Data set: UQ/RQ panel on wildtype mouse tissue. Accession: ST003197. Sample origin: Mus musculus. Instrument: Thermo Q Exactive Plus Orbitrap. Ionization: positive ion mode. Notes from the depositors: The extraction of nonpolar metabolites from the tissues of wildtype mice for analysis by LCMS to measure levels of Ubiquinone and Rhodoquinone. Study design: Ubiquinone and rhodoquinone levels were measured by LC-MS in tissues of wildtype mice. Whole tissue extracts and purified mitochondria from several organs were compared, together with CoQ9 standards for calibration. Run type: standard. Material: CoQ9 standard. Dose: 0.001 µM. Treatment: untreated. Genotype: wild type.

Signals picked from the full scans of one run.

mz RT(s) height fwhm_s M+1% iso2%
653.5 28 9.2e3 5 - -
782.6 28 6.9e4 19 - -
774.6 28 3.3e4 4 48 22
603.5 28 2.9e4 2 42 -
768.6 28 2.2e4 3 - -
642.5 28 1.1e4 1 - -
764.5 28 1.1e4 3 74 -
756.6 28 9.7e3 5 - -
790.6 28 5.2e4 5 - -
816.7 28 4.9e4 8 33 -
862.6 28 2.7e4 2 43 24
601.5 28 2.5e4 7 - -
634.5 28 2.1e4 9 50 -
651.5 28 2.0e4 3 61 -
839.6 28 1.9e4 2 - -
605.5 28 1.4e4 6 - -
744.6 28 1.1e4 3 - -
716.5 28 1.1e4 3 - -
679.5 28 1.1e4 3 - -
672.5 28 9.7e3 2 - -
629.5 28 6.2e4 9 31 -
832.6 28 2.4e4 3 - -
652.4 28 1.6e4 2 - -
696.4 28 1.2e4 1 - -
846.6 28 1.0e4 5 - -
608.4 29 1.9e4 1 29 -
619.4 29 1.1e4 2 - -
622.4 29 9.5e3 2 57 -
724.5 29 9.5e3 1 71 -
663.5 29 4.1e4 4 - -
738.5 29 1.6e4 2 43 -
680.5 29 1.5e4 2 33 -
694.5 29 2.4e4 2 30 -
650.4 29 2.2e4 2 - -
636.4 29 1.7e4 2 43 -
610.2 29 2.2e4 10 - -
708.5 29 2.2e4 8 47 -
752.5 29 1.9e4 2 54 -
665.5 29 1.4e4 6 - -
796.5 29 1.3e4 2 - -
606.4 30 3.0e4 2 30 -
603.5 30 2.6e4 1 - -
602.5 30 1.1e4 6 - -
722.5 30 1.9e4 7 45 -
620.4 30 3.2e4 2 31 -
612.2 30 1.1e4 6 48 -
603.5 31 2.3e4 1 - -
909.5 31 4.5e4 2 - -
877.6 31 1.0e4 25 - -
651.5 31 1.8e4 2 - -
625.5 32 2.1e4 1 52 -
759.6 32 5.9e4 5 - -
813.7 32 5.1e4 1 - -
909.5 32 4.1e4 2 - -
603.5 32 2.3e4 1 - -
763.6 32 2.3e4 2 - -
817.7 32 1.1e4 3 - -
603.5 32 2.4e4 1 - -
686.2 33 1.6e4 7 - -
685.2 33 1.8e4 5 - -
651.5 34 1.2e4 2 - -
612.2 34 1.0e4 2 - -
814.7 34 2.2e4 2 - -
909.5 35 3.6e4 2 - -
611.2 35 1.0e4 3 - -
794.5 35 9.2e3 2 - -
648.4 35 1.1e4 3 - -
692.5 35 1.1e4 2 - -
909.5 35 3.9e4 1 - -
604.4 35 1.3e4 3 - -
603.4 35 1.2e4 3 - -
632.4 35 9.5e3 3 - -
662.4 36 1.3e4 3 - -
706.5 36 9.2e3 3 - -
618.4 36 1.4e4 4 - -
630.5 36 1.0e4 1 - -
684.3 37 2.1e4 2 - -
734.6 37 2.7e4 1 - -
630.5 37 1.0e4 1 - -
612.2 37 1.0e4 4 - -
909.5 38 4.1e4 2 - -
651.5 38 1.2e4 3 50 -
762.6 38 6.0e4 1 - -
816.7 38 2.4e4 3 - -
616.5 38 1.6e4 1 - -
604.5 38 9.6e3 2 - -
616.5 39 5.6e4 1 26 -
630.5 39 1.3e4 2 37 -
605.5 39 9.4e3 7 49 -
621.4 40 9.5e3 4 - -
651.5 40 1.5e4 6 - -
838.6 40 1.1e4 1 - -
625.5 41 1.7e4 3 56 -
630.5 41 1.3e4 2 - -
604.5 41 9.3e3 5 - -
816.7 41 3.1e4 8 - -
674.5 41 5.7e4 1 43 -
813.7 42 4.9e4 3 - -
616.5 42 2.1e4 1 38 -
735.6 42 1.9e4 67 - -
